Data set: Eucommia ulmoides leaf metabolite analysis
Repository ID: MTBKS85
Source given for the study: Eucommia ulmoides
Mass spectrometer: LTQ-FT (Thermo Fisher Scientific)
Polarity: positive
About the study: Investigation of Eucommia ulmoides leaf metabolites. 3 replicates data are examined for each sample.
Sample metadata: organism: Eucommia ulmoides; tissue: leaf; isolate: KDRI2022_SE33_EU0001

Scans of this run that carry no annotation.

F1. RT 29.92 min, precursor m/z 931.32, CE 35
769.23,100|753.23,64|751.27,26|721.22,21|563.18,17|591.17,13|572.23,8|901.36,6|645.28,5|770.23,4|690.18,4|607.27,3|559.21,3|871.35,3

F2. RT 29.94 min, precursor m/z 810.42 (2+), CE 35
736.39,100|737.00,79|679.84,54|680.52,38|1164.53,33|788.18,33|722.62,27|666.02,24|1165.54,16|1065.48,13|793.16,13|1221.59,13|728.11,8|994.49,7

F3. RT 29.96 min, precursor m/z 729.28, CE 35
711.40,100|567.34,92|647.60,47|685.42,42|572.12,37|699.33,36|554.78,33|399.18,28|589.31,27|684.62,26|463.21,26|586.49,23|614.40,23|701.30,22

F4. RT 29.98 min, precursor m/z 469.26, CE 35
307.15,100|308.99,93|161.03,63|359.10,61|451.21,46|322.96,42|143.19,34|395.98,25|289.19,22|254.51,18|441.21,18|306.52,17|409.37,17|313.11,16

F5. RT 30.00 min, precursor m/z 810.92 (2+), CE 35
736.63,100|680.04,45|788.07,18|1164.53,16|666.10,14|722.64,12|1165.57,9|1221.60,7|1065.52,7|793.54,7|1222.64,5|728.01,4|680.97,4|1066.54,4

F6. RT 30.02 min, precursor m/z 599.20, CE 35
563.10,100|581.10,87|461.16,24|527.19,14|545.05,13|479.01,7|485.12,6|514.91,5|431.09,3|567.59,3|437.14,3|418.77,2|554.97,2

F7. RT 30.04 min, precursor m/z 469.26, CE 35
359.14,100|307.15,100|309.07,90|451.23,54|160.92,51|301.08,48|143.18,46|322.82,36|306.52,31|203.11,26|425.23,23|433.27,15|289.30,13|444.77,12

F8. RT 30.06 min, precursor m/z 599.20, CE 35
563.10,100|581.00,76|461.16,22|527.16,15|545.12,14|479.07,8|485.11,6|515.11,5|431.15,3|419.13,2

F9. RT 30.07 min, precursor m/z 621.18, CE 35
603.18,100|585.20,23|501.15,11|531.18,7|513.16,6|483.15,4|567.24,4

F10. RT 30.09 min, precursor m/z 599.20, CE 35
563.10,100|581.08,75|461.11,23|527.12,15|545.14,11|478.99,9|485.17,8|514.99,6|419.03,2|431.15,2|509.15,2

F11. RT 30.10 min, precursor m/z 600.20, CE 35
564.17,100|582.23,60|581.54,21|462.20,18|556.30,12|464.18,10|538.22,8|528.30,8|432.14,7|554.27,6|471.06,5|540.92,5|562.92,5|485.68,5

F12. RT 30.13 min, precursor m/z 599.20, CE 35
563.16,100|580.99,77|461.15,23|545.07,12|527.21,10|479.04,10|485.20,5|515.02,4|431.07,3|497.19,2

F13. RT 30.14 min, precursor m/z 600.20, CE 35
582.01,100|556.31,52|564.22,42|540.31,30|529.67,19|563.60,16|459.32,13|552.44,12|425.25,12|401.52,11|438.23,10|550.78,9|485.77,8|522.73,8

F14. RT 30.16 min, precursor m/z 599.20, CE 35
563.07,100|581.03,72|461.13,20|545.19,13|527.18,13|478.94,7|485.19,5|515.03,4|431.15,3|497.03,2

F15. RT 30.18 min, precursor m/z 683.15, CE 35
303.07,100|551.02,93|533.09,8|435.08,5|345.21,5

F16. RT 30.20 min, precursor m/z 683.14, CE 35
303.11,100|550.93,98|533.21,6|345.16,5|435.09,4

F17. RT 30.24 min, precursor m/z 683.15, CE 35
303.09,100|550.96,98|533.17,6|345.12,5|435.08,4

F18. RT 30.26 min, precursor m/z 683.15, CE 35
550.97,100|303.10,98|533.14,6|345.14,5|435.09,3

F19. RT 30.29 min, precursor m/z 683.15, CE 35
303.11,100|550.96,100|533.10,6|345.08,5|435.11,4

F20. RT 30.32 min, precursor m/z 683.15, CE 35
303.10,100|551.03,100|533.15,6|345.14,4|435.16,3

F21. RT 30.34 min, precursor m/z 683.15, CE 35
550.95,100|303.11,99|533.15,5|345.06,4|435.18,4

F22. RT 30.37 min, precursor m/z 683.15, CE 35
303.09,100|550.95,98|533.17,6|345.08,5|435.10,4

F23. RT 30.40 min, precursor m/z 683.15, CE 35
303.10,100|550.97,100|533.16,7|345.06,5|435.13,3

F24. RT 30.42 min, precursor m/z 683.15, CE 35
303.05,100|551.02,95|533.13,8|345.14,5|435.17,4

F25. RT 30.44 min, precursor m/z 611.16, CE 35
303.09,100|449.19,33|398.25,28|464.99,20|448.22,14|397.22,12|578.27,9|450.28,5|399.30,4|195.11,4|366.25,4|369.28,4|437.16,3

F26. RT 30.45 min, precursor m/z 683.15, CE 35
303.03,100|550.95,87|345.18,10|533.14,10|459.08,5|435.14,5|647.17,3|665.32,3|515.17,2

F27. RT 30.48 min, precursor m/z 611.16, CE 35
449.24,100|398.26,93|303.11,83|397.27,42|448.25,41|578.29,31|450.22,17|465.08,17|399.35,15|366.24,14|437.22,13|195.09,12|369.30,9|579.28,8

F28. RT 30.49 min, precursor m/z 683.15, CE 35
303.18,100|551.07,95|345.13,17|664.88,17|533.17,16|435.11,15|521.23,9|543.16,9|526.39,9|458.96,7|638.33,6|417.11,5|653.43,4|515.14,4

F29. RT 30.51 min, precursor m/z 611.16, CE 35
449.23,100|398.24,97|397.26,43|448.25,42|303.15,35|578.29,32|450.20,17|437.22,14|195.08,14|399.36,13|366.26,12|369.19,11|236.19,8|464.96,7

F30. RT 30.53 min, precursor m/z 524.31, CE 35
349.15,100|464.26,68|506.12,49|480.18,37|392.12,33|348.07,22|393.23,21|350.25,13|452.30,10|275.26,8|420.34,7|479.29,7|334.34,6|418.89,6

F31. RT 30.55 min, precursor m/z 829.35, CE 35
797.27,100|672.20,24|614.33,16|640.18,16|635.31,8|779.23,6|761.27,3|793.18,3|737.31,3|811.28,2

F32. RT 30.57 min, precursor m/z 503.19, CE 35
405.19,100|388.13,51|260.13,38|323.22,23|311.14,10|341.10,5|485.25,3|232.13,3|146.10,3|291.18,2|161.13,2|175.19,2

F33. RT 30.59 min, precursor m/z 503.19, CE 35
405.15,100|388.16,52|260.17,36|323.16,31|311.16,13|341.15,6|485.11,5|291.22,4|175.17,3|161.15,3|146.08,3|232.26,3

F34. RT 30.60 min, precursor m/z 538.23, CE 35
520.16,100|502.96,92|522.05,61|341.13,44|513.63,43|392.28,37|427.02,34|277.48,34|494.29,31|408.88,31|476.41,28|501.74,26|420.16,25|411.21,24

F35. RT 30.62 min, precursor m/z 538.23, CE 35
457.19,100|515.50,89|495.53,79|311.05,75|476.23,75|494.03,68|392.33,62|503.10,62|510.19,59|505.91,56|520.26,56|502.47,55|521.21,54|480.97,46

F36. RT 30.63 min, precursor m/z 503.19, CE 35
405.15,100|388.19,49|260.13,34|323.15,34|311.18,14|341.13,5|485.17,4|291.26,4|161.13,3|209.15,3|232.20,3|146.03,3|371.18,3|175.19,2

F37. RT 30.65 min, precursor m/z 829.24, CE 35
797.24,100|672.24,26|614.24,17|640.20,16|635.29,8|779.27,7|667.32,6|761.23,4|811.22,4|737.38,3|553.32,3|793.32,3

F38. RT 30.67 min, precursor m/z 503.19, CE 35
405.17,100|388.16,47|260.17,35|323.15,29|311.17,12|341.10,6|209.21,5|485.07,4|371.12,4|291.21,3|161.03,3|146.03,2|232.15,2

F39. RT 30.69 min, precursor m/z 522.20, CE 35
360.09,100|478.23,20|342.26,18|365.38,10|500.28,10|504.25,9|166.03,9|514.09,7|402.20,7|495.19,6|478.86,5|452.67,5|488.30,4|435.00,4

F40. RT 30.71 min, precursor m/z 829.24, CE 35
797.23,100|672.30,24|640.24,17|614.36,13|667.23,10|635.24,9|553.35,8|779.37,8|811.33,6|793.04,3|671.68,3|747.30,3|761.13,3|658.07,2

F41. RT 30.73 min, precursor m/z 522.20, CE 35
360.10,100|342.08,25|166.14,18|478.27,9|504.23,6|433.80,5|502.30,4|477.35,3|335.20,3|498.82,2|490.43,2|296.07,2|474.21,2

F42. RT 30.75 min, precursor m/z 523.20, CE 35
361.05,100|360.06,36|343.22,35|166.10,18|505.06,14|342.17,11|167.09,11|441.29,7|479.35,7|325.20,3|495.26,2|335.12,2|365.22,2|391.42,2

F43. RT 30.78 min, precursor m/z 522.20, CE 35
360.13,100|342.16,31|478.25,15|166.20,14|504.13,12|335.23,7|512.68,4|300.09,3|417.29,3|513.39,2|177.12,2

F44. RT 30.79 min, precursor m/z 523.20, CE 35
361.09,100|343.20,45|359.99,33|505.15,33|441.29,29|479.22,26|296.31,15|342.12,12|166.23,11|348.36,9|167.15,8|335.20,7|349.29,7|333.09,7

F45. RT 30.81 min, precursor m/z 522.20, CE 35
360.06,100|342.11,34|166.07,23|504.01,12|478.30,8|333.05,2

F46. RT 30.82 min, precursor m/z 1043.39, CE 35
881.27,100|999.19,29|903.47,17|845.76,13|1015.41,9|882.42,8|886.47,8|1025.27,7|863.54,7|816.51,7|684.13,5|501.35,5|733.31,5|654.07,5

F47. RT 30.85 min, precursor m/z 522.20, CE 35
360.14,100|342.18,59|478.33,38|166.21,19|504.19,12|458.21,7|474.42,6|391.49,4|278.15,4|194.54,4|417.18,3|435.31,3|494.43,3|175.12,2

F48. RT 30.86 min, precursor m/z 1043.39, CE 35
881.43,100|957.21,11|654.08,9|684.42,8|1025.26,7|563.38,6|420.40,5|868.31,5|457.20,5|882.29,5|887.28,4|401.17,4|603.41,4|846.24,4

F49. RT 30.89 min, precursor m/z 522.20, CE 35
360.12,100|342.27,32|166.15,23|504.06,7|324.18,3|296.08,3|478.26,2

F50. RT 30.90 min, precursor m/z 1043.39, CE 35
881.34,100|1025.16,10|886.19,8|661.73,6|1022.14,6|851.33,6|731.18,5|882.30,5|697.42,5|603.08,4|846.39,4|916.86,4|1011.15,3|1015.42,3

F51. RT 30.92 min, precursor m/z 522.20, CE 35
360.09,100|342.16,29|166.21,14|504.07,9|478.29,7|296.30,4|177.03,3|494.16,3

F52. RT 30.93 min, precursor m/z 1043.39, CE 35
881.39,100|502.17,17|794.76,16|903.44,14|886.34,14|850.30,14|684.47,12|880.67,11|1025.11,11|833.71,11|451.14,11|783.57,10|841.27,7|981.44,6

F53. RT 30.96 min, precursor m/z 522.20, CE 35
360.14,100|342.20,36|166.15,21|504.23,5

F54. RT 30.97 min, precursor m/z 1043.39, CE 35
881.35,100|886.23,23|1024.87,18|1025.53,16|998.94,15|471.22,15|758.14,10|684.11,10|816.41,9|564.22,9|863.53,8|1011.58,7|795.23,7|524.23,6

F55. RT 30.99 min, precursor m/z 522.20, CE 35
360.11,100|166.07,43|342.22,41|504.24,17|177.03,8|194.15,5|320.23,4|460.76,3|505.54,3|296.35,3|359.01,3|478.59,3|356.15,3|437.29,3

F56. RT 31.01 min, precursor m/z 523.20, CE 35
361.05,100|360.03,42|343.21,37|505.05,18|166.14,15|342.12,14|167.27,12|479.28,8|495.47,6|408.36,5|325.32,5|291.21,4|442.08,4|348.41,4

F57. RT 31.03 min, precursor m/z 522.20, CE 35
360.09,100|166.12,26|342.17,21|278.15,6|494.32,5|504.06,5|449.41,5|261.37,5|478.37,4|343.97,4|373.39,4|505.31,3|513.07,3|475.91,3

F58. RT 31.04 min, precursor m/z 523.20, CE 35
361.04,100|505.13,53|343.14,29|349.27,29|442.50,19|493.45,18|325.25,17|359.67,13|348.13,13|463.47,9|408.15,9|342.35,9|465.19,9|514.78,9

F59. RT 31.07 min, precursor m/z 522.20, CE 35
360.06,100|166.15,19|504.23,13|342.29,12|494.10,7|374.22,5|274.64,5|491.41,4|341.64,4|434.22,4|307.66,3|434.95,3|488.03,3|452.86,3

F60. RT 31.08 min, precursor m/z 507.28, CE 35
355.09,100|273.21,17|498.16,10|207.13,5|356.18,5|213.03,4|489.23,4|374.94,4|177.15,3|441.14,3|176.09,2

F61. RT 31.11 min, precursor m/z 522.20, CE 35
360.10,100|342.21,30|504.24,28|462.11,18|494.35,14|166.00,14|498.25,10|458.85,9|324.26,9|409.19,8|505.10,8|441.17,8|394.65,8|379.62,6

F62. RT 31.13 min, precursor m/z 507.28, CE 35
355.07,100|273.15,14|498.15,9|356.09,7|489.12,3|375.21,3|213.18,3|207.17,3|177.25,2

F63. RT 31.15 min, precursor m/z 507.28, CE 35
355.12,100|273.23,16|356.09,10|498.31,10|213.19,4|207.09,4|489.15,4|177.25,3|375.13,3|344.98,3

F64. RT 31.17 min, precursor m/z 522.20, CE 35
504.22,100|359.55,74|494.09,45|508.34,43|466.52,37|268.63,33|455.11,31|342.02,30|360.27,30|512.99,27|369.12,25|380.04,22|407.28,21|296.17,21

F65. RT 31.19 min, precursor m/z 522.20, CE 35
504.46,100|494.15,75|507.72,41|436.48,40|360.16,39|495.08,37|268.04,33|478.12,32|486.19,28|424.05,27|462.11,27|459.04,26|446.22,26|450.43,25

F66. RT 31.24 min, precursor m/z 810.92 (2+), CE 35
736.58,100|680.06,56|788.09,19|1164.54,17|722.62,14|1165.55,10|665.87,9|1221.52,8|1065.46,8|666.49,7|737.45,6|1222.55,5|681.04,5|727.72,5

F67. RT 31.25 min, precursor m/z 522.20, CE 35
494.16,100|478.16,84|504.25,65|513.18,52|507.04,48|492.04,43|360.14,37|359.21,35|507.82,32|471.30,26|342.14,23|313.31,23|251.19,23|466.15,22

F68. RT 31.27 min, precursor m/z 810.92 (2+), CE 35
736.59,100|679.88,37|680.51,22|1164.54,17|722.63,15|666.07,14|787.86,11|1165.55,10|788.54,9|793.17,8|1065.48,8|1221.52,8|737.44,7|1222.66,5

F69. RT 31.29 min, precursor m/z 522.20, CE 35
451.56,100|432.10,50|494.37,40|465.27,37|441.34,35|413.23,31|512.89,29|507.21,29|333.75,28|478.38,28|434.27,27|504.24,27|500.34,23|477.36,23

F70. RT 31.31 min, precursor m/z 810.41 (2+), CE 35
736.57,100|679.82,28|680.48,28|1164.52,17|666.10,13|787.88,10|788.55,9|1165.55,9|722.41,9|793.27,8|1065.46,8|737.45,8|1221.57,8|723.11,8

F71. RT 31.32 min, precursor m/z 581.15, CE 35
368.24,100|499.24,74|367.25,58|449.12,56|563.32,55|548.29,45|369.29,42|482.14,38|562.53,35|441.21,24|433.17,23|289.11,23|415.28,23|424.41,21

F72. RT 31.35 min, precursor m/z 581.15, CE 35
368.26,100|499.15,92|563.22,55|367.08,55|449.27,37|441.17,36|482.27,35|433.18,29|551.11,29|562.26,25|354.12,25|415.25,25|290.45,18|419.22,18

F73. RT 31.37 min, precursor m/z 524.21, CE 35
349.25,100|393.18,71|480.21,59|506.27,37|350.37,30|348.21,27|496.24,24|439.03,19|361.99,18|510.86,13|421.34,12|335.08,11|371.48,10|464.16,9

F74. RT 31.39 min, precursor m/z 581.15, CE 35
368.27,100|548.14,62|499.31,59|449.16,58|563.25,53|562.26,50|367.25,50|535.10,31|415.30,22|545.17,21|549.35,20|354.18,19|369.18,19|480.58,19

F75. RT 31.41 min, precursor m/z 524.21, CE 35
349.19,100|393.18,63|480.22,58|348.20,53|464.21,32|335.17,31|350.31,29|362.10,27|506.11,20|333.30,19|395.23,14|436.92,12|496.29,12|334.23,12

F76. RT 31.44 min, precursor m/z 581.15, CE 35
368.27,100|548.32,50|499.20,49|563.25,38|562.19,38|367.16,38|418.89,30|449.09,27|545.30,23|354.27,20|415.21,19|564.45,17|549.28,17|537.42,17

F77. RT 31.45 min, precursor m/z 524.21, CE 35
480.20,100|349.15,81|393.41,41|335.20,35|506.30,34|464.16,28|348.00,28|333.13,24|334.33,20|514.88,17|442.68,16|362.22,15|350.26,15|496.07,13

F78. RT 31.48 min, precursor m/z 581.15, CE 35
368.37,100|563.30,74|367.24,49|415.18,41|548.18,38|549.18,30|562.60,28|449.16,26|369.34,22|419.03,21|483.23,20|550.96,19|336.26,19|545.18,19

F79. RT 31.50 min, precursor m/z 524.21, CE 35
480.31,100|349.28,58|506.20,38|393.16,33|464.13,21|496.08,17|452.41,16|348.25,13|275.09,13|335.20,12|333.20,11|362.28,11|392.14,9|485.93,9

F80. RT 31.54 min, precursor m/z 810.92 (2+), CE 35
736.57,100|680.04,53|1164.52,18|788.13,17|666.09,15|1165.54,10|793.59,9|723.04,9|737.45,8|1221.57,8|1065.51,8|722.41,8|680.95,5|727.69,5

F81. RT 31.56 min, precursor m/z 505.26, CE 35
373.08,100|211.12,87|193.09,24|423.18,18|175.18,14|372.45,11|406.20,6|487.25,6|278.18,6|343.14,4|359.30,3|312.15,3

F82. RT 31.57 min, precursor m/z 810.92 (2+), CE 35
736.36,100|736.99,79|679.81,55|680.45,43|788.09,31|1164.56,29|722.62,24|665.89,17|1065.53,14|1165.57,13|1221.56,11|666.50,11|793.40,10|994.48,7

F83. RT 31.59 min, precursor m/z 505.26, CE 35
372.95,100|211.20,85|193.13,21|175.14,13|423.20,7|343.02,2

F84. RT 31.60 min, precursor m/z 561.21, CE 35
543.17,100|399.08,72|429.22,61|267.10,51|517.19,34|381.17,29|457.34,27|456.22,24|515.30,24|470.98,21|441.23,21|303.13,20|365.32,19|421.16,18

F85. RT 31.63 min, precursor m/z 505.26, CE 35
372.93,100|211.19,81|193.19,20|175.21,14|423.16,5|343.08,2

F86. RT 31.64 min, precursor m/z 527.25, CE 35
395.23,100|275.09,15|335.19,13|396.22,6|317.16,5|389.14,3|333.12,2|245.10,2

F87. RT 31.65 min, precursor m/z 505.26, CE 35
372.90,100|211.15,79|193.15,22|175.22,14|423.11,3|343.10,3

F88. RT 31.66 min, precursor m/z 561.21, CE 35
399.15,100|429.20,59|543.25,55|381.24,43|205.11,30|363.12,23|441.26,17|517.13,17|365.06,16|457.34,15|267.02,13|456.06,12|470.96,11|531.56,9

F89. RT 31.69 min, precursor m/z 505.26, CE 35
372.93,100|211.09,79|193.12,22|175.20,15|423.19,5|343.09,3

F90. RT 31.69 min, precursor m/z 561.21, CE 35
399.11,100|381.18,34|205.12,32|543.23,26|188.11,16|363.23,14|429.25,8|457.21,5|456.34,4|428.32,4|415.41,4|367.20,3|267.24,3|440.98,3

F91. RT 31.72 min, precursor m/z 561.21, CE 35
399.11,100|381.15,45|205.04,28|543.14,20|363.09,17|429.12,13|188.04,6|457.26,6|471.21,5|365.20,4|421.28,4|440.17,3|517.25,3|367.31,3
